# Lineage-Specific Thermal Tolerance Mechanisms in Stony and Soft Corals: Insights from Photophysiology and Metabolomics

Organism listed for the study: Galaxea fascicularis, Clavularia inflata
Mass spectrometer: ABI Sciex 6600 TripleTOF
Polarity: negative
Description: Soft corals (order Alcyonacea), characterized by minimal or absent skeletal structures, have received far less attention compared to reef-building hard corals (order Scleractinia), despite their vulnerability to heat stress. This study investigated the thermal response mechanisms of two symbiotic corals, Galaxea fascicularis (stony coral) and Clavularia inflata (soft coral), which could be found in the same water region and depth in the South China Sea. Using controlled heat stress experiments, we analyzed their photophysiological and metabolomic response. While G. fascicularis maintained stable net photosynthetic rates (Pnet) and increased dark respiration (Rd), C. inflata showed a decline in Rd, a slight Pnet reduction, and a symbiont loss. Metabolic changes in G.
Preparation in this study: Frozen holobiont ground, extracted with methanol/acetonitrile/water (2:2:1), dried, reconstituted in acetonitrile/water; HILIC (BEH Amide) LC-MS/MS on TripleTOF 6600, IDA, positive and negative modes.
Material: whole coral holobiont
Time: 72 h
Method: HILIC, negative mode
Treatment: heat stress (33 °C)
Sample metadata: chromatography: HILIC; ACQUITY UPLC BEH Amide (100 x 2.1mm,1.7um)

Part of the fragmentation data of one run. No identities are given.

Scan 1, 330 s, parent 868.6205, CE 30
"610.6697","709"
"682.6489","1000"

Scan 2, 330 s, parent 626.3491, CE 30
"281.0001","77"
"298.1894","24"
"374.7767","18"
"430.7455","95"
"511.3352","83"
"608.2914","91"
"608.3347","113"
"626.3494","1000"

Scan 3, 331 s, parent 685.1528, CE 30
"587.1821","1000"
"625.1234","21"

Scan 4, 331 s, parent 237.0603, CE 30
"59.0146","116"
"59.9857","356"
"71.0125","64"
"72.9693","31"
"87.0099","81"
"98.9482","1000"
"101.0222","36"
"105.0228","41"
"114.9723","26"
"158.9559","60"
"158.9669","30"

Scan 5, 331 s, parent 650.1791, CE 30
"61.9894","1000"
"114.9776","33"
"512.7072","282"
"587.1790","76"
"588.2012","113"
"590.1846","454"
"650.1772","338"

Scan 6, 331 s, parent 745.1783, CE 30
"587.1818","1000"
"685.1805","66"

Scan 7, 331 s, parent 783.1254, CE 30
"552.7065","166"
"587.1778","1000"
"587.2015","171"
"625.1601","110"
"685.1722","115"
"723.1042","166"

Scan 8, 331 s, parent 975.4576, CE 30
"157.0007","27"
"721.2413","262"
"975.4720","1000"

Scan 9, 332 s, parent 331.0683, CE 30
"59.0142","317"
"127.0479","155"
"183.0233","186"
"285.0585","232"
"331.0670","1000"

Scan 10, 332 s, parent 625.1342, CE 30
"113.0242","1000"
"166.9763","706"
"238.9888","751"
"281.0026","305"
"361.0460","231"
"449.0650","386"
"449.0776","129"
"475.0752","926"
"493.0816","539"
"493.1098","606"
"581.3143","293"
"587.1637","882"

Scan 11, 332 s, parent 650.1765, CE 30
"61.9887","1000"
"512.6854","111"
"512.7262","97"
"589.1808","60"
"590.1888","283"
"650.1763","156"

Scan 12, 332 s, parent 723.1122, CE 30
"135.0307","268"
"238.9996","27"
"587.1790","55"
"625.0759","43"
"625.1295","1000"
"625.1864","43"

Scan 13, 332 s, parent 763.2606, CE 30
"131.0460","75"
"175.0696","1000"
"577.6744","105"
"701.0897","77"

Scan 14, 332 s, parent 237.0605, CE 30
"43.0184","34"
"59.0140","507"
"59.9866","170"
"60.9941","81"
"72.9698","111"
"87.0134","48"
"98.9477","1000"
"116.9269","112"
"158.9636","441"
"176.9735","138"
"237.0609","80"

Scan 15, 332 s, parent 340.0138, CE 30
"70.0305","25"
"114.0204","94"
"143.9816","177"
"248.9813","1000"

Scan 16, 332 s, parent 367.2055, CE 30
"206.0523","562"
"210.1271","189"
"367.2033","1000"

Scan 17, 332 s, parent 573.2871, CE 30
"167.0896","336"
"380.1780","253"
"441.2407","1000"
"573.2933","777"

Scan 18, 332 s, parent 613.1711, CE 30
"595.1741","1000"

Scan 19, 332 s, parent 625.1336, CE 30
"238.9997","93"
"281.0038","134"
"361.0608","114"
"493.0824","133"
"625.1259","1000"

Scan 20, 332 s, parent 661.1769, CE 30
"72.9936","1000"

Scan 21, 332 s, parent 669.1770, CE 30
"587.1860","49"
"609.1398","162"
"609.1574","100"
"625.1276","1000"

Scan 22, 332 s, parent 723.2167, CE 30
"135.0293","1000"
"625.1254","526"
"625.1545","430"

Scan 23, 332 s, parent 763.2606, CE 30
"175.0721","1000"

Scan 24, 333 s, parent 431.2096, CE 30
"59.0142","401"
"135.0356","607"
"210.0722","757"
"366.1529","1000"
"366.1730","667"

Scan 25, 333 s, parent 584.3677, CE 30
"584.3395","574"
"584.3667","1000"
"584.3923","255"
"584.4229","96"

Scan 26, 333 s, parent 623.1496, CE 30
"579.2938","175"
"587.1588","59"
"587.1812","1000"
"623.1532","303"

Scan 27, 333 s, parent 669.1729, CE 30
"475.0955","56"
"587.1563","52"
"587.1899","62"
"609.1382","79"
"609.1600","110"
"612.5841","21"
"623.1487","96"
"625.1349","1000"
"625.2252","43"

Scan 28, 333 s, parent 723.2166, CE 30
"135.0292","1000"
"625.1212","302"
"625.1426","479"

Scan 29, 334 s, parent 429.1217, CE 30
"59.0156","135"
"61.9886","30"
"88.0368","63"
"130.0873","38"
"135.0326","1000"
"145.0617","76"
"145.0990","65"
"165.1031","21"
"166.0791","65"
"298.1344","43"
"331.0648","23"
"339.9147","77"
"411.2284","135"

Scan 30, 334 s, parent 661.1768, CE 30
"59.0143","40"
"72.9920","1000"
"474.7407","94"
"587.1688","239"
"587.2117","62"
"617.2911","64"

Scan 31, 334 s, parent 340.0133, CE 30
"86.0254","107"
"114.0213","277"
"248.9769","1000"

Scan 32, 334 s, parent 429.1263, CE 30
"135.0300","1000"

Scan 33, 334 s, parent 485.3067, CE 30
"145.0972","80"
"215.1138","73"
"485.3062","1000"

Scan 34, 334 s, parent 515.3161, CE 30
"145.0960","20"
"202.1161","24"
"471.2829","73"
"471.3106","190"
"485.3033","239"
"497.2943","56"
"515.3147","1000"

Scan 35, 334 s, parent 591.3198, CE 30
"591.3079","1000"
"591.3493","294"

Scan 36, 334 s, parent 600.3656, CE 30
"600.3079","143"
"600.3420","286"
"600.3652","1000"

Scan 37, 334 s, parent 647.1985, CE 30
"587.1807","1000"

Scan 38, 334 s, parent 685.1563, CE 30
"587.1847","1000"
"587.2302","86"
"625.1061","42"
"625.1370","73"
"641.3229","53"

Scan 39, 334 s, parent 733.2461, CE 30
"145.0650","994"
"153.0764","255"
"587.1617","1000"

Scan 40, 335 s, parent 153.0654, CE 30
"116.9536","1000"

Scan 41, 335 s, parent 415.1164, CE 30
"61.9891","506"
"109.0750","115"
"116.9589","199"
"145.0615","133"
"153.0648","1000"
"270.1641","60"

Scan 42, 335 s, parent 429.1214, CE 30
"61.9893","36"
"127.0521","69"
"135.0306","1000"
"145.1054","185"
"240.1284","95"

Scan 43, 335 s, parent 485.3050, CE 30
"145.0961","93"
"228.1688","59"
"441.3128","163"
"485.2997","1000"

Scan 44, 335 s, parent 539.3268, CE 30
"228.1752","102"
"382.2499","79"
"509.1981","153"
"515.3224","154"
"539.3273","1000"

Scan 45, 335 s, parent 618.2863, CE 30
"574.2100","84"
"618.2791","1000"

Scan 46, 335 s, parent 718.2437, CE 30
"88.0391","51"
"130.0638","104"
"587.1493","44"
"587.1814","1000"

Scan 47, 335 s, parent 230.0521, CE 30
"41.0148","534"
"88.0379","1000"

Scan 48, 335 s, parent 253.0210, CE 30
"59.0135","260"
"109.0773","1000"

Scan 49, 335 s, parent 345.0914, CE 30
"59.0105","1000"
"220.8790","829"

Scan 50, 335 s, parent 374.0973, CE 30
"61.9897","1000"

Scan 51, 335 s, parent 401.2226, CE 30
"61.9884","138"
"88.0404","795"
"130.0635","1000"
"238.8612","271"

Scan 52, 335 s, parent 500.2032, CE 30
"145.0564","56"
"257.1159","223"
"385.1788","1000"
"385.2008","182"
"500.1967","673"

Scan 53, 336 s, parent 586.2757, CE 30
"556.2795","1000"

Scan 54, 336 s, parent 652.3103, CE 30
"61.9895","1000"

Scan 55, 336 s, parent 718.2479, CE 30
"88.0389","45"
"130.0624","156"
"455.1384","51"
"587.1799","1000"

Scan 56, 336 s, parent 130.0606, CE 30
"41.0166","1000"
"88.0437","858"

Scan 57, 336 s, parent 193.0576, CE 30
"59.0121","946"
"72.9930","351"
"94.9812","1000"

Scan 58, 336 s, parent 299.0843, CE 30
"88.0403","1000"
"130.0612","120"

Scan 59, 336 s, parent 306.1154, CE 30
"88.0403","1000"
"130.0632","116"

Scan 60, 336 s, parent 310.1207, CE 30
"88.0423","1000"
"130.0624","211"

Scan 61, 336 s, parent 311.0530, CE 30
"88.0435","257"
"89.0233","516"
"109.0773","1000"
"266.0959","595"

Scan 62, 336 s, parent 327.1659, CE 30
"59.0138","329"
"87.0600","1000"
"114.0554","687"

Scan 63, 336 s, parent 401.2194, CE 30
"88.0399","1000"
"130.0566","473"
"183.1212","561"

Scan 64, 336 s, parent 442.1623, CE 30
"88.0448","344"
"101.0264","369"
"130.0592","279"
"416.7312","998"
"418.7446","1000"

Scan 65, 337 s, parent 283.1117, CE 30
"59.0127","22"
"88.0397","1000"
"130.0616","51"
"201.0226","23"

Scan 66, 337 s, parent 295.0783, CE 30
"59.0127","1000"
"109.0714","680"

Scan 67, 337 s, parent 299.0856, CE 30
"88.0402","1000"
"130.0615","80"

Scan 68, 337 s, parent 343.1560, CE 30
"59.0156","726"
"88.0398","665"
"199.0544","1000"
"313.1555","836"

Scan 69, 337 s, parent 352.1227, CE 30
"41.9988","340"
"55.0217","649"
"58.0303","1000"
"59.0141","538"
"83.0162","638"
"142.0537","626"
"142.0645","417"

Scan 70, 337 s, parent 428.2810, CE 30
"384.3050","568"
"428.2818","1000"

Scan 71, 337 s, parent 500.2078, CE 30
"257.1284","159"
"385.1765","439"
"500.2109","1000"

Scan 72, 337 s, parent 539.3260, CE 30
"228.1710","107"
"382.2486","110"
"539.3254","1000"

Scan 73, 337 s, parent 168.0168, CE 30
"41.0169","1000"

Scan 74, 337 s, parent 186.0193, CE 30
"41.0142","1000"
"88.0394","732"
"141.9898","930"
